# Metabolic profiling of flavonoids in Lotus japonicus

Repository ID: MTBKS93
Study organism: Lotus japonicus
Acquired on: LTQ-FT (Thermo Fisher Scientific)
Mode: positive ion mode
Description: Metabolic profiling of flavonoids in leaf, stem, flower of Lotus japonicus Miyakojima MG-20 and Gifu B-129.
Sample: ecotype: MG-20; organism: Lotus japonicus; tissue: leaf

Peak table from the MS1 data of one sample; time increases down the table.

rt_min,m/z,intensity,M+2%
29.53,229.141,6.7e3,-
29.61,903.289,2.4e4,-
29.61,924.218,2.3e4,-
29.61,443.127,1.8e4,-
29.61,910.219,1.7e4,-
29.61,909.219,1.7e4,-
29.61,267.236,1.2e4,-
29.61,454.619,8.5e3,-
29.61,224.187,6.5e3,-
29.67,541.389,1.1e4,-
29.67,541.306,8.1e3,-
29.67,1118.547,7.5e3,-
29.67,551.344,7.5e3,-
29.67,1125.611,6.4e3,-
29.67,267.233,3.5e3,-
29.67,281.176,3.3e3,-
29.74,1113.786,2.3e4,-
29.74,377.041,1.8e4,-
29.74,1092.612,1.6e4,-
29.74,943.244,1.3e4,-
29.74,928.063,8.3e3,-
29.74,1123.797,5.4e3,-
29.74,1123.542,5.0e3,-
29.74,559.369,4.8e3,-
29.80,936.383,2.2e4,-
29.80,1092.445,1.8e4,-
29.80,954.961,1.8e4,-
29.80,936.240,1.6e4,-
29.80,374.900,1.1e4,-
29.80,569.827,8.7e3,-
29.84,378.031,2.0e4,-
29.84,305.143,8.7e3,-
29.84,380.027,7.6e3,-
29.90,603.240,1.5e4,-
29.90,425.612,9.5e3,-
29.90,1105.709,4.9e3,-
29.90,1123.780,4.9e3,-
29.90,551.844,4.7e3,-
29.98,377.042,2.1e4,-
29.98,433.113,1.4e4,-
29.98,1289.341,1.1e4,-
29.98,414.616,1.1e4,-
29.98,1142.664,7.0e3,-
30.05,1289.627,1.1e4,-
30.05,294.261,4.6e3,-
30.09,281.171,6.4e3,-
30.15,1134.683,1.0e4,-
30.15,552.354,6.9e3,-
30.21,378.119,1.8e4,-
30.21,405.210,1.4e4,-
30.21,272.191,8.2e3,-
30.21,375.231,5.1e3,-
30.28,1146.755,2.3e4,-
30.28,378.031,2.2e4,-
30.28,570.326,1.9e4,-
30.28,557.188,1.0e4,-
30.28,1289.486,6.4e3,-
30.34,266.230,1.1e4,-
30.40,862.241,1.6e4,-
30.40,405.461,1.1e4,-
30.40,381.036,6.0e3,-
30.40,249.203,3.0e3,-
30.46,280.920,9.4e3,-
30.53,294.264,2.0e4,-
30.53,1119.685,1.1e4,-
30.53,1134.309,9.6e3,-
30.59,1148.762,8.5e3,-
30.59,374.902,7.1e3,-
30.66,794.823,1.7e4,-
30.66,662.855,1.4e4,-
30.66,812.421,1.1e4,-
30.66,250.209,1.1e4,-
30.66,267.236,1.1e4,-
30.66,207.159,6.9e3,-
30.72,559.369,4.8e3,-
30.79,304.641,2.3e4,-
30.79,727.262,1.7e4,-
30.79,270.141,4.3e3,-
30.83,377.042,2.0e4,-
30.83,335.134,1.8e4,-
30.83,765.164,1.5e4,-
30.83,242.402,1.1e4,-
30.83,321.148,8.5e3,-
30.83,367.237,5.7e3,-
30.88,405.459,1.5e4,-
30.88,1121.729,1.1e4,-
30.88,829.240,1.1e4,-
30.88,260.113,6.1e3,-
30.88,216.557,6.0e3,-
30.88,229.141,5.8e3,-
30.88,433.122,4.8e3,-
30.88,203.121,4.0e3,-
30.93,771.291,2.3e4,-
30.93,1123.606,2.0e4,-
30.93,577.186,2.0e4,-
30.93,405.208,1.7e4,-
30.93,297.584,9.1e3,-
30.93,374.592,8.3e3,-
30.93,382.030,6.9e3,-
30.93,375.096,6.6e3,-
30.93,609.037,6.2e3,-
30.93,252.217,4.9e3,-
30.97,242.405,2.2e4,-
30.97,242.404,2.0e4,-
30.97,1335.483,2.0e4,-
30.97,374.596,1.8e4,-
30.97,364.103,1.6e4,-
30.97,374.893,1.3e4,-
30.97,424.108,1.1e4,-
30.97,1173.516,1.0e4,-
30.97,224.186,9.5e3,-
30.97,281.171,7.7e3,-
30.97,816.985,6.8e3,-
30.97,242.738,6.2e3,-
30.97,1101.627,6.0e3,-
30.97,611.275,4.7e3,-
30.97,570.314,3.3e3,-
31.01,421.629,1.4e4,-
31.01,811.160,1.0e4,-
31.01,865.213,1.0e4,-
31.01,421.624,6.6e3,-
31.01,1123.785,5.5e3,-
31.01,551.845,4.6e3,-
31.01,727.250,4.4e3,-
31.01,810.375,4.2e3,-
31.06,1028.460,2.0e4,-
31.06,1296.639,8.6e3,-
31.06,406.238,7.2e3,-
31.06,405.710,5.8e3,-
31.06,810.295,4.8e3,-
31.06,271.204,2.9e3,-
31.12,294.264,2.1e4,-
31.12,1110.668,1.0e4,-
31.16,304.641,2.3e4,-
31.16,260.113,8.3e3,-
31.16,375.235,4.6e3,-
31.22,609.146,1.8e4,-
31.22,821.407,1.7e4,-
31.22,381.036,7.2e3,-
31.29,551.855,1.8e4,-
31.35,540.613,1.6e4,-
31.35,203.095,4.9e3,-
31.41,377.042,2.3e4,-
31.41,612.820,2.1e4,-
31.41,433.114,1.4e4,-
31.47,1102.629,4.7e3,-
31.53,304.641,2.1e4,-
31.53,1147.759,1.7e4,-
31.53,224.186,1.0e4,-
31.53,559.354,6.1e3,-
31.53,207.159,5.7e3,-
31.59,562.154,1.5e4,-
31.59,207.159,8.1e3,-
31.66,376.033,2.3e4,-
31.66,573.229,1.2e4,-
31.66,841.216,6.2e3,-
31.66,1105.706,5.8e3,-
31.72,1296.639,7.6e3,-
31.79,750.559,2.3e4,-
31.79,900.470,1.8e4,-
31.79,757.269,1.6e4,-
31.79,1103.663,1.0e4,-
31.79,1123.533,3.8e3,-
31.85,376.033,2.0e4,-
31.85,799.208,1.7e4,-
31.85,900.871,1.5e4,-
31.85,613.322,1.4e4,-
31.91,399.616,1.3e4,-
31.98,919.208,1.2e4,-
31.98,224.186,8.3e3,-
31.98,305.143,8.2e3,-
31.98,405.710,6.3e3,-
31.98,270.137,4.9e3,-
32.04,812.421,7.1e3,-
32.04,1102.629,4.0e3,-
32.10,557.198,2.2e4,-
32.10,378.119,1.2e4,-
32.10,1134.685,1.0e4,-
32.10,270.140,6.0e3,-
32.16,367.234,6.0e3,-
32.23,203.095,7.0e3,-
32.23,1125.612,5.2e3,-
32.29,378.031,2.1e4,-
32.29,562.836,1.3e4,-
32.35,937.452,1.0e4,-
32.35,559.864,8.8e3,-
32.35,281.170,6.5e3,-
32.35,375.226,5.9e3,-
32.35,611.272,5.5e3,-
32.35,375.235,5.3e3,-
32.35,1123.797,5.0e3,-
32.42,229.141,6.8e3,-
32.42,603.241,6.6e3,-
32.42,367.564,4.1e3,-
32.48,271.185,1.3e4,-
32.48,818.914,9.2e3,-
32.48,1148.762,6.4e3,-
32.48,379.032,3.6e3,-
32.48,275.425,3.2e3,-
32.55,827.414,1.6e4,-
